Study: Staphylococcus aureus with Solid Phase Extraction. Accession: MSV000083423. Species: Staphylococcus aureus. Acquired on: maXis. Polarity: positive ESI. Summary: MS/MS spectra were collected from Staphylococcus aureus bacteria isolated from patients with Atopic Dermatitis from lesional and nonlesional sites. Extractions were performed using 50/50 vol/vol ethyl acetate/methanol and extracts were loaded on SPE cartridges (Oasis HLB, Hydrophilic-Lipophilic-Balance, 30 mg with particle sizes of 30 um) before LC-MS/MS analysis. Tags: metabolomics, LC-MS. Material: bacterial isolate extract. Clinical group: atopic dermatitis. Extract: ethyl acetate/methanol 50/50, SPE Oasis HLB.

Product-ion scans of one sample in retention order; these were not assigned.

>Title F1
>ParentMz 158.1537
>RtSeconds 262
M/Z | intensity
:-: | :-:
158.153 | 1.000
//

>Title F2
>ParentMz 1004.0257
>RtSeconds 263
M/Z | intensity
:-: | :-:
167.067 | 0.154
191.096 | 0.131
258.098 | 0.086
258.999 | 0.086
381.963 | 0.071
389.175 | 0.091
396.191 | 0.061
456.728 | 0.083
485.297 | 0.129
530.876 | 0.119
561.084 | 0.099
578.974 | 0.151
588.657 | 0.033
592.694 | 0.051
634.790 | 0.083
640.368 | 0.099
644.005 | 0.119
721.014 | 0.106
825.379 | 0.096
922.984 | 0.086
943.476 | 0.068
943.991 | 1.000
944.978 | 0.278
945.003 | 0.316
945.967 | 0.091
954.817 | 0.051
//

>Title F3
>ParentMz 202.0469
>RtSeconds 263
M/Z | intensity
:-: | :-:
99.082 | 0.108
159.969 | 0.066
177.976 | 0.068
184.141 | 0.091
202.049 | 1.000
//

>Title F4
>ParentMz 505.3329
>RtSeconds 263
M/Z | intensity
:-: | :-:
155.092 | 0.060
261.062 | 0.045
287.081 | 0.045
288.156 | 0.064
290.933 | 0.024
324.743 | 0.075
335.168 | 0.043
368.748 | 0.038
390.205 | 0.039
394.151 | 0.053
420.948 | 0.050
422.975 | 0.030
428.150 | 0.017
443.374 | 0.049
457.243 | 0.038
467.301 | 0.054
497.525 | 0.041
505.330 | 1.000
//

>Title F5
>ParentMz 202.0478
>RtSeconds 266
M/Z | intensity
:-: | :-:
155.976 | 0.079
159.974 | 0.104
161.140 | 0.120
167.100 | 0.077
202.049 | 1.000
//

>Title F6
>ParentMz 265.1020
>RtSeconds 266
M/Z | intensity
:-: | :-:
135.064 | 0.076
178.078 | 0.107
193.134 | 0.126
234.033 | 0.103
265.102 | 1.000
//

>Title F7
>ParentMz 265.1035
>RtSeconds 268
M/Z | intensity
:-: | :-:
113.061 | 0.071
115.113 | 0.102
116.115 | 0.062
151.142 | 0.021
173.147 | 0.066
187.141 | 0.080
219.078 | 0.028
243.997 | 0.056
249.216 | 0.114
250.265 | 0.018
265.102 | 1.000
//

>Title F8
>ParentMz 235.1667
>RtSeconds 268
M/Z | intensity
:-: | :-:
163.109 | 0.242
193.934 | 0.088
229.996 | 0.313
235.168 | 1.000
//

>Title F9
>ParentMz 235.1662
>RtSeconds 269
M/Z | intensity
:-: | :-:
136.006 | 0.064
151.072 | 0.114
152.979 | 0.105
211.986 | 0.048
235.168 | 1.000
//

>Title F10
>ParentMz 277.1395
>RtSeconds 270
M/Z | intensity
:-: | :-:
161.016 | 0.054
173.041 | 0.031
179.089 | 0.066
191.094 | 0.060
192.098 | 0.024
201.039 | 0.035
233.112 | 0.043
235.070 | 0.048
237.030 | 0.051
253.814 | 0.055
257.250 | 0.040
265.072 | 0.055
277.139 | 1.000
//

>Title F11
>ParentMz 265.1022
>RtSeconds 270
M/Z | intensity
:-: | :-:
91.040 | 0.691
95.083 | 0.721
205.203 | 0.412
231.206 | 1.000
247.202 | 0.353
256.931 | 0.779
//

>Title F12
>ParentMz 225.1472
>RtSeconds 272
M/Z | intensity
:-: | :-:
96.939 | 0.131
103.939 | 0.134
119.083 | 0.121
136.931 | 0.134
143.941 | 0.158
160.982 | 0.121
165.126 | 0.094
195.100 | 0.158
225.150 | 1.000
//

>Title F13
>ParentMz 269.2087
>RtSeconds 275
M/Z | intensity
:-: | :-:
95.084 | 0.691
135.001 | 0.580
139.146 | 0.728
156.848 | 0.876
193.164 | 0.617
195.133 | 0.592
209.141 | 0.136
211.218 | 0.654
219.072 | 0.592
233.223 | 0.728
241.020 | 0.802
245.958 | 0.802
251.179 | 1.000
251.200 | 0.617
//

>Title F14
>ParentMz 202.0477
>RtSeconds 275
M/Z | intensity
:-: | :-:
155.102 | 0.064
159.966 | 0.065
175.037 | 0.117
182.039 | 0.059
202.045 | 1.000
//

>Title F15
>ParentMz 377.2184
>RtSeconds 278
M/Z | intensity
:-: | :-:
189.011 | 0.127
287.163 | 0.132
313.196 | 0.127
313.213 | 0.140
321.118 | 0.130
338.205 | 0.052
341.064 | 0.130
355.191 | 0.095
356.211 | 0.132
377.216 | 1.000
//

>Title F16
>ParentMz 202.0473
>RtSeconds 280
M/Z | intensity
:-: | :-:
116.000 | 0.111
177.972 | 0.060
202.046 | 1.000
//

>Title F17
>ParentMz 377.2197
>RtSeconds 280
M/Z | intensity
:-: | :-:
176.146 | 0.204
177.163 | 0.141
195.097 | 0.126
202.089 | 0.165
231.103 | 0.135
242.941 | 0.129
256.068 | 0.120
258.061 | 0.123
260.155 | 0.117
293.203 | 0.129
295.183 | 0.036
303.155 | 0.162
306.024 | 0.147
331.233 | 0.192
375.211 | 0.192
377.219 | 1.000
//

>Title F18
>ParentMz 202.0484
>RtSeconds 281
M/Z | intensity
:-: | :-:
87.031 | 0.084
162.009 | 0.051
167.103 | 0.106
178.992 | 0.075
185.088 | 0.069
185.125 | 0.095
202.046 | 1.000
//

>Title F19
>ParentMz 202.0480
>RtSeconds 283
M/Z | intensity
:-: | :-:
119.050 | 0.122
137.096 | 0.122
143.999 | 0.115
199.958 | 0.025
202.047 | 1.000
//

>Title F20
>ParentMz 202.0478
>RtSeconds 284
M/Z | intensity
:-: | :-:
87.039 | 0.015
185.122 | 0.086
202.049 | 1.000
//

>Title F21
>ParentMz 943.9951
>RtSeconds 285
M/Z | intensity
:-: | :-:
235.173 | 0.180
325.247 | 0.083
371.932 | 0.133
514.955 | 0.324
525.982 | 0.205
539.271 | 0.119
641.001 | 0.058
656.935 | 0.191
757.084 | 0.101
849.340 | 0.086
861.407 | 0.043
861.798 | 0.119
864.359 | 0.072
885.024 | 0.115
897.980 | 0.187
909.409 | 0.094
921.008 | 0.054
938.499 | 0.072
942.075 | 0.108
943.992 | 1.000
//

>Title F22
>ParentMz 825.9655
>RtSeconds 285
M/Z | intensity
:-: | :-:
187.143 | 0.092
227.922 | 0.062
245.885 | 0.118
263.907 | 0.072
268.885 | 0.112
293.209 | 0.104
299.917 | 0.074
331.906 | 0.060
335.912 | 0.114
347.134 | 0.145
353.907 | 0.086
355.904 | 0.070
357.891 | 0.058
360.897 | 0.106
399.107 | 0.102
431.921 | 0.068
435.155 | 0.141
449.896 | 0.118
450.902 | 0.048
471.902 | 0.092
488.909 | 0.074
536.783 | 0.054
561.872 | 0.060
563.912 | 0.098
564.958 | 0.080
565.969 | 0.060
581.927 | 0.118
583.912 | 0.076
584.919 | 0.082
650.894 | 0.070
690.884 | 0.088
693.935 | 0.110
706.029 | 0.056
724.964 | 0.052
746.607 | 0.078
825.960 | 1.000
//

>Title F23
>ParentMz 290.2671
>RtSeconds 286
M/Z | intensity
:-: | :-:
213.152 | 0.070
231.035 | 0.038
242.247 | 0.052
244.865 | 0.056
269.093 | 0.061
272.032 | 0.044
288.204 | 0.052
290.267 | 1.000
//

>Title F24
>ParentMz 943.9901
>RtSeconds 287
M/Z | intensity
:-: | :-:
245.022 | 0.131
278.871 | 0.116
357.008 | 0.102
428.091 | 0.131
478.114 | 0.047
570.331 | 0.084
570.585 | 0.087
598.253 | 0.171
657.957 | 0.142
700.902 | 0.171
765.308 | 0.182
794.983 | 0.142
840.036 | 0.109
880.946 | 0.120
906.007 | 0.135
943.992 | 1.000
//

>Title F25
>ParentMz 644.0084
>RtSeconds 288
M/Z | intensity
:-: | :-:
155.077 | 0.364
195.011 | 0.239
250.949 | 0.162
280.149 | 0.097
327.203 | 0.174
337.200 | 0.320
468.196 | 0.190
489.377 | 0.251
554.899 | 0.231
559.939 | 0.069
640.417 | 0.101
641.209 | 0.049
644.015 | 1.000
//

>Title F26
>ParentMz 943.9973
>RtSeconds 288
M/Z | intensity
:-: | :-:
205.936 | 0.080
411.142 | 0.038
547.344 | 0.153
795.709 | 0.051
835.952 | 0.137
876.497 | 0.118
921.058 | 0.057
927.530 | 0.080
941.406 | 0.051
943.993 | 1.000
//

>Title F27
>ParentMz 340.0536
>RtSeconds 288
M/Z | intensity
:-: | :-:
113.135 | 1.000
194.973 | 0.767
226.052 | 0.983
237.113 | 0.517
301.145 | 0.917
313.200 | 0.816
320.052 | 0.633
320.092 | 0.583
331.198 | 0.533
338.100 | 0.700
338.308 | 0.517
//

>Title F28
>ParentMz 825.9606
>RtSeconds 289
M/Z | intensity
:-: | :-:
175.990 | 0.087
193.109 | 0.119
206.929 | 0.119
232.828 | 0.038
232.917 | 0.053
243.171 | 0.091
244.877 | 0.089
245.894 | 0.125
252.922 | 0.144
261.902 | 0.136
263.901 | 0.093
317.971 | 0.091
360.924 | 0.057
396.847 | 0.097
403.959 | 0.070
449.905 | 0.051
452.946 | 0.076
469.837 | 0.028
533.929 | 0.125
565.096 | 0.102
565.138 | 0.085
569.960 | 0.083
579.939 | 0.085
581.934 | 0.144
583.929 | 0.051
600.910 | 0.085
610.293 | 0.042
693.935 | 0.044
713.014 | 0.089
762.943 | 0.076
767.015 | 0.028
768.013 | 0.119
789.987 | 0.064
822.004 | 0.172
825.959 | 1.000
//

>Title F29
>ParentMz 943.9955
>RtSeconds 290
M/Z | intensity
:-: | :-:
185.128 | 0.158
198.083 | 0.072
237.028 | 0.102
271.150 | 0.129
276.039 | 0.109
281.034 | 0.102
300.867 | 0.082
307.179 | 0.124
311.208 | 0.131
330.097 | 0.119
333.147 | 0.092
449.201 | 0.099
517.125 | 0.084
565.939 | 0.047
588.021 | 0.089
663.032 | 0.049
664.049 | 0.079
697.926 | 0.121
777.813 | 0.084
781.100 | 0.109
800.811 | 0.057
812.864 | 0.129
839.036 | 0.102
846.921 | 0.094
855.158 | 0.037
870.265 | 0.052
870.620 | 0.052
922.939 | 0.069
923.013 | 0.069
925.033 | 0.047
926.234 | 0.027
943.984 | 1.000
//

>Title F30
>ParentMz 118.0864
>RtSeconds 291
M/Z | intensity
:-: | :-:
118.087 | 1.000
118.135 | 0.043
//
